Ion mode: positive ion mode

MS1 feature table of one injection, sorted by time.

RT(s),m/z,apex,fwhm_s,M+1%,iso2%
252,159.102,4.8e1,3,-,-
252,611.168,3.5e1,4,-,-
252,375.127,2.8e1,4,-,-
252,186.957,3.9e1,4,-,-
253,141.959,5.4e1,6,-,-
254,130.966,6.4e1,11,-,-
254,145.938,1.5e1,5,-,-
254,159.965,1.3e1,9,-,-
255,112.958,1.4e1,16,-,-
256,141.961,4.6e1,10,-,-
256,100.510,1.4e1,4,-,-
257,651.088,4.6e1,2,-,-
257,529.046,3.7e1,4,-,-
257,1213.295,2.6e1,3,-,-
258,325.039,2.2e1,3,-,-
258,694.072,1.5e1,4,-,-
258,339.074,2.9e1,7,-,-
258,145.926,1.8e1,3,-,-
258,536.233,1.8e1,3,-,-
259,577.152,2.6e1,3,-,-
260,128.952,5.9e1,13,-,-
260,112.017,2.1e1,14,-,-
260,143.957,1.1e1,3,-,-
260,158.002,1.4e1,4,-,-
261,115.967,1.6e1,8,-,-
262,111.985,1.7e1,4,-,-
262,186.954,4.4e1,5,-,-
263,111.019,3.8e1,21,-,-
264,771.204,2.3e1,3,-,-
264,202.092,2.1e1,5,-,-
264,518.222,1.0e1,4,-,-
265,841.126,3.4e1,4,-,-
265,809.192,3.3e1,3,-,-
265,1465.301,2.6e1,4,-,-
265,145.927,1.2e1,3,-,-
265,114.071,1.0e1,5,-,-
265,840.120,3.7e1,4,-,-
265,577.134,1.8e1,4,-,-
266,683.099,2.2e1,3,-,-
266,111.980,1.7e1,4,-,-
267,141.957,4.0e1,5,-,-
267,579.172,3.3e1,5,-,-
269,169.982,1.5e1,4,-,-
269,577.143,1.9e1,4,-,-
270,771.227,1.8e1,4,-,-
270,115.966,1.8e1,4,-,-
270,536.208,1.0e1,6,-,-
270,186.960,4.5e1,10,-,-
270,110.017,1.7e1,5,-,-
270,169.977,1.4e1,7,-,-
271,141.959,5.0e1,18,-,-
271,145.929,1.7e1,9,-,-
271,100.507,1.2e1,9,-,-
271,117.936,1.3e1,4,-,-
271,110.014,1.3e1,5,-,-
272,113.964,6.3e1,44,-,-
272,111.525,1.0e1,3,-,-
273,171.993,1.4e1,12,-,-
274,156.970,1.4e1,8,-,-
275,316.227,1.2e1,4,-,-
275,787.197,4.5e1,3,52,-
277,461.768,1.5e1,2,-,-
277,126.966,1.2e1,6,-,-
278,112.012,2.1e1,3,-,-
279,358.146,6.7e1,4,-,-
279,233.084,4.3e1,3,-,-
279,110.016,1.9e1,17,-,-
279,114.971,1.5e1,6,-,-
279,543.184,5.6e1,2,-,-
279,312.127,3.0e1,3,-,-
279,594.150,2.7e1,3,-,-
279,157.997,1.5e1,4,-,-
280,669.159,5.8e1,3,-,-
280,595.165,5.5e1,15,-,-
280,758.203,3.4e1,4,-,-
281,787.217,5.3e1,3,-,-
281,540.238,3.2e1,3,-,-
281,596.158,1.7e1,5,-,-
282,209.077,1.1e1,6,-,-
282,186.954,4.1e1,5,-,-
283,145.934,2.7e1,5,-,-
283,112.962,1.7e1,7,-,-
284,450.106,4.1e1,3,-,-
284,111.985,2.1e1,5,-,-
284,184.982,1.3e1,5,-,-
285,114.965,1.4e1,5,-,-
287,112.957,1.9e1,4,-,-
287,117.938,1.4e1,5,-,-
287,156.970,1.3e1,7,-,-
288,159.962,1.3e1,4,-,-
288,186.959,4.6e1,13,-,-
288,117.959,1.1e1,8,-,-
290,758.675,1.2e1,4,-,-
291,141.959,4.7e1,5,-,-
291,428.070,3.3e1,3,-,-
291,195.070,1.5e1,5,-,-
291,855.144,6.9e1,4,-,-
291,854.132,5.6e1,5,-,-
291,111.981,1.9e1,4,-,-
291,797.135,1.4e1,3,-,-
292,833.207,2.7e1,3,-,-
292,813.176,2.4e1,3,-,-
292,796.138,1.5e1,4,-,-
292,853.138,1.3e1,4,-,-
292,777.189,1.2e1,4,-,-
292,852.165,1.1e1,3,-,-
292,1594.346,3.2e1,4,-,-
292,771.874,1.7e1,4,-,-
293,414.057,2.3e1,4,-,-
293,824.629,1.7e1,3,76,-
294,347.076,6.8e1,3,-,-
294,385.126,6.3e1,4,-,-
295,509.126,3.2e1,3,-,-
296,128.952,6.3e1,36,-,-
296,171.995,1.7e1,3,-,-
296,139.988,1.4e1,9,-,-
296,184.986,1.4e1,3,-,-
297,141.959,4.1e1,7,-,-
297,112.958,1.6e1,7,-,-
298,115.966,1.9e1,21,-,-
298,182.190,4.2e1,3,-,-
298,114.972,1.4e1,11,-,-
299,145.928,1.3e1,9,-,-
300,672.164,1.2e1,4,-,-
301,128.950,5.2e1,3,-,-
301,117.935,1.2e1,5,-,-
301,207.108,1.7e1,3,-,-
301,100.508,1.1e1,9,-,-
302,189.092,2.8e1,3,-,-
302,112.014,2.2e1,13,-,-
302,139.985,1.3e1,10,-,-
302,241.886,1.1e1,5,-,-
302,569.817,2.3e1,2,-,-
302,112.957,2.1e1,4,-,-
302,661.163,1.1e1,3,-,-
303,186.958,5.5e1,11,-,-
303,111.983,2.8e1,15,-,-
303,110.020,1.6e1,13,-,-
303,143.955,1.3e1,5,-,-
305,145.932,1.9e1,13,-,-
305,509.129,4.3e1,3,-,-
306,100.510,1.4e1,3,-,-
306,158.001,1.4e1,5,-,-
308,596.164,1.2e1,4,-,-
310,800.165,1.6e1,4,-,-
310,154.989,1.5e1,8,-,-
312,156.972,1.7e1,5,-,-
312,141.958,4.6e1,5,-,-
312,112.017,2.5e1,10,-,-
312,303.886,1.0e1,6,-,-
313,128.953,6.3e1,13,-,-
313,186.955,4.8e1,10,-,-
313,114.972,2.0e1,9,-,-
315,112.962,1.6e1,4,-,-
315,184.984,1.2e1,11,-,-
315,171.994,1.7e1,3,-,-
315,452.025,1.3e1,3,-,-
316,137.990,1.1e1,5,-,-
317,110.017,2.0e1,13,-,-
317,157.999,1.3e1,7,-,-
318,401.158,1.5e1,3,-,-
318,592.055,5.0e1,4,-,-
318,525.123,2.8e1,3,-,-
318,1041.162,2.0e1,4,-,-
318,771.215,1.9e1,6,-,-
318,522.251,1.6e1,5,-,-
318,145.926,1.0e1,3,-,-
319,141.961,4.9e1,22,-,-
319,469.056,1.1e1,6,-,-
321,845.207,3.8e1,3,-,-
321,424.114,1.5e1,3,-,-
321,169.977,1.8e1,7,-,-
322,112.015,2.6e1,5,-,-
322,169.982,2.1e1,5,-,-
323,114.970,1.1e1,3,-,-
323,139.985,1.3e1,3,-,-
324,835.274,2.0e1,4,-,-
324,185.111,1.3e1,5,-,-
326,115.965,1.9e1,10,-,-
326,186.960,5.3e1,13,-,-
327,117.935,1.3e1,5,-,-
328,128.952,6.7e1,28,-,-
328,491.133,1.2e1,4,-,-
329,100.509,1.7e1,26,-,-
329,744.207,3.0e1,4,-,-
330,169.982,1.8e1,4,-,-
330,184.990,1.2e1,2,-,-
331,331.077,4.6e1,4,-,-
331,746.187,1.5e1,4,-,-
331,241.892,1.2e1,5,-,-
331,721.234,3.5e1,4,-,-
331,145.932,2.0e1,6,-,-
331,588.064,1.3e1,2,-,-
332,671.198,2.4e1,4,-,-
333,711.184,2.8e1,4,-,-
333,115.968,1.8e1,4,-,-
333,761.241,1.5e1,5,-,-
333,112.016,2.8e1,12,-,-
333,835.282,1.9e1,2,-,-
334,100.512,1.6e1,4,-,-
336,186.961,5.1e1,9,-,-
336,169.979,2.3e1,7,-,-
337,156.975,2.2e1,6,-,-
338,145.930,1.5e1,6,-,-
338,110.018,2.5e1,41,-,-
338,660.198,2.3e1,3,-,-
339,111.987,2.9e1,5,-,-
339,159.964,2.1e1,8,-,-
339,112.958,1.7e1,10,-,-
340,117.934,1.2e1,5,-,-
341,115.964,2.2e1,10,-,-
341,114.972,1.6e1,16,-,-
341,158.000,1.2e1,6,-,-
341,111.519,1.0e1,7,-,-
341,567.173,6.0e1,3,-,-
342,115.969,2.2e1,9,-,-
343,141.960,5.1e1,6,-,-
343,691.211,4.6e1,4,-,-
345,771.220,4.3e1,5,50,-
345,139.989,1.1e1,9,-,-
346,111.983,2.6e1,26,-,-
346,171.991,1.9e1,8,-,-
346,186.957,5.3e1,12,-,-
346,112.962,1.6e1,4,-,-
347,331.083,4.1e1,3,-,-
347,111.987,2.6e1,4,-,-
348,579.128,6.7e1,5,40,-
349,182.983,1.8e1,4,-,-
350,241.885,1.4e1,4,-,-
350,100.505,1.3e1,6,-,-
350,169.975,1.9e1,6,-,-
351,149.953,1.6e1,15,-,-
352,141.961,5.6e1,6,-,-
352,227.020,1.4e1,4,-,-
353,171.992,2.0e1,4,-,-
353,171.148,1.3e1,4,-,-
354,775.203,2.7e1,4,-,-
354,121.028,1.4e1,4,-,-
355,237.957,4.6e1,4,-,-
355,154.993,2.2e1,7,-,-
355,111.517,1.0e1,9,-,-
355,689.198,1.8e1,2,-,-
356,358.138,3.5e1,4,-,-
356,159.964,1.6e1,4,-,-
357,169.979,2.2e1,8,-,-
357,111.522,1.1e1,13,-,-
358,115.963,2.3e1,10,-,-
358,158.003,1.4e1,9,-,-
359,154.990,2.2e1,4,-,-
359,111.518,1.3e1,5,-,-
360,182.972,1.9e1,7,-,-
361,159.966,2.1e1,3,-,-
363,631.169,1.7e1,3,-,-
363,775.205,3.4e1,3,63,-
363,117.935,1.4e1,5,-,-
364,659.195,3.7e1,3,-,-
367,112.963,1.7e1,3,-,-
367,143.960,1.1e1,6,-,-
369,171.992,1.5e1,10,-,-
369,158.000,1.3e1,5,-,-
369,156.964,2.0e1,4,-,-
370,110.018,2.1e1,10,-,-
372,258.884,1.2e1,3,-,-
372,115.965,2.5e1,12,-,-
372,169.977,2.4e1,15,-,-
372,143.960,1.6e1,9,-,-
373,100.509,2.4e1,12,-,-
373,142.966,1.1e1,3,-,-
376,145.936,1.9e1,4,-,-
377,186.954,4.9e1,7,-,-
378,117.937,1.3e1,5,-,-
379,430.134,5.2e1,3,-,-
379,111.984,3.0e1,12,-,-
379,179.143,2.4e1,3,-,-
381,112.953,1.2e1,4,-,-
381,186.959,5.7e1,10,-,-
381,149.953,1.6e1,4,-,-
381,241.882,1.5e1,4,-,-
382,141.961,5.6e1,22,-,-
382,115.969,2.3e1,5,-,-
384,556.160,2.2e1,4,-,-
384,547.291,2.0e1,3,-,-
384,803.241,1.4e1,4,-,-
384,873.180,5.8e1,4,-,-
387,141.958,5.2e1,8,-,-
387,143.959,1.4e1,4,-,-
387,114.970,1.7e1,9,-,-
388,419.096,3.5e1,5,-,-
388,112.958,2.7e1,7,-,-
389,729.224,1.8e1,3,-,-
389,419.103,3.7e1,5,-,-
390,145.935,1.9e1,2,-,-
390,100.508,2.0e1,29,-,-
390,159.966,2.0e1,12,-,-
391,140.997,1.3e1,7,-,-
391,171.990,2.5e1,7,-,-
392,258.892,1.3e1,4,-,-
393,169.977,2.1e1,6,-,-
394,154.996,2.0e1,4,-,-
395,113.018,1.1e1,5,-,-
395,111.518,1.0e1,6,-,-
396,149.950,1.4e1,3,-,-
397,141.956,5.1e1,5,-,-
397,112.963,2.0e1,6,-,-
397,801.307,1.0e1,3,-,-
397,182.982,1.5e1,3,-,-
397,114.975,1.2e1,6,-,-
399,117.938,1.5e1,6,-,-
399,171.989,1.9e1,4,-,-
400,145.934,2.1e1,8,-,-
400,114.971,1.4e1,4,-,-
400,111.521,1.0e1,5,-,-
401,112.016,4.7e1,44,-,-
401,169.975,2.5e1,8,-,-
402,115.965,2.5e1,9,-,-
402,171.996,1.8e1,3,-,-
404,141.960,6.6e1,31,-,-
404,149.952,1.7e1,8,-,-
405,111.986,2.8e1,7,-,-
405,171.991,2.1e1,4,-,-
405,156.968,1.7e1,4,-,-
406,169.983,2.3e1,6,-,-
406,145.928,2.3e1,4,-,-
408,112.964,2.6e1,7,-,-
408,182.977,1.6e1,7,-,-
409,115.961,1.9e1,6,-,-
410,111.986,2.7e1,4,-,-
410,303.887,1.3e1,4,-,-
411,145.930,1.6e1,3,-,-
413,110.018,3.0e1,38,-,-
413,303.881,1.5e1,3,-,-
413,184.988,1.3e1,6,-,-
414,139.985,2.2e1,3,-,-
414,169.976,1.9e1,6,-,-
414,143.959,2.0e1,6,-,-
415,140.996,1.0e1,5,-,-
416,137.988,1.3e1,3,-,-
416,176.971,1.1e1,2,-,-
416,117.960,1.1e1,4,-,-
417,171.995,2.0e1,4,-,-
417,111.520,1.1e1,12,-,-
417,199.992,1.3e1,5,-,-
418,111.981,2.8e1,8,-,-
418,182.979,2.1e1,4,-,-
418,114.972,1.8e1,6,-,-
419,241.887,1.9e1,9,-,-
419,145.931,1.7e1,5,-,-
420,111.517,1.1e1,5,-,-
421,112.957,2.7e1,11,-,-
421,497.143,2.3e1,5,-,-
421,171.994,1.9e1,5,-,-
422,114.968,2.3e1,5,-,-
422,258.892,1.3e1,3,-,-
422,117.933,1.2e1,3,-,-
423,115.964,2.3e1,10,-,-
423,139.988,2.2e1,16,-,-
424,169.976,2.0e1,3,-,-
424,100.509,2.6e1,39,-,-
425,157.999,1.2e1,8,-,-
426,143.955,1.6e1,3,-,-
426,169.981,2.9e1,6,-,-
427,149.952,1.3e1,4,-,-
427,141.963,5.5e1,5,-,-
427,154.991,2.0e1,5,-,-
429,135.117,2.2e1,3,-,-
429,384.150,1.9e1,4,-,-
430,385.152,5.2e1,4,-,-
430,294.219,5.2e1,6,-,-
430,257.191,3.1e1,4,-,-
430,346.253,2.1e1,5,-,-
430,360.278,4.7e1,3,-,-
430,267.068,3.3e1,4,-,-
430,159.118,2.2e1,6,-,-
431,213.151,2.4e1,3,-,-
431,172.980,1.1e1,4,-,-
432,557.158,2.0e1,4,-,-
433,661.303,1.0e1,5,-,-
434,114.968,2.2e1,9,-,-
434,158.000,1.2e1,4,-,-
434,111.985,3.1e1,19,-,-
435,184.990,1.3e1,5,-,-
435,145.932,2.6e1,8,-,-
435,171.994,2.4e1,5,-,-
436,112.960,1.9e1,8,-,-
438,112.956,2.2e1,9,-,-
438,331.084,1.4e1,7,-,-
438,141.959,6.5e1,28,-,-
438,236.941,1.2e1,7,-,-
439,112.015,4.2e1,34,-,-
439,529.162,1.0e1,4,-,-
440,159.964,1.4e1,7,-,-
440,111.519,1.5e1,5,-,-
440,176.974,1.3e1,7,-,-
443,171.998,1.8e1,5,-,-
443,303.884,1.5e1,6,-,-
444,111.980,2.7e1,6,-,-
445,159.964,1.8e1,6,-,-
445,115.966,2.3e1,19,-,-
445,171.995,2.2e1,4,-,-
446,149.950,1.3e1,4,-,-
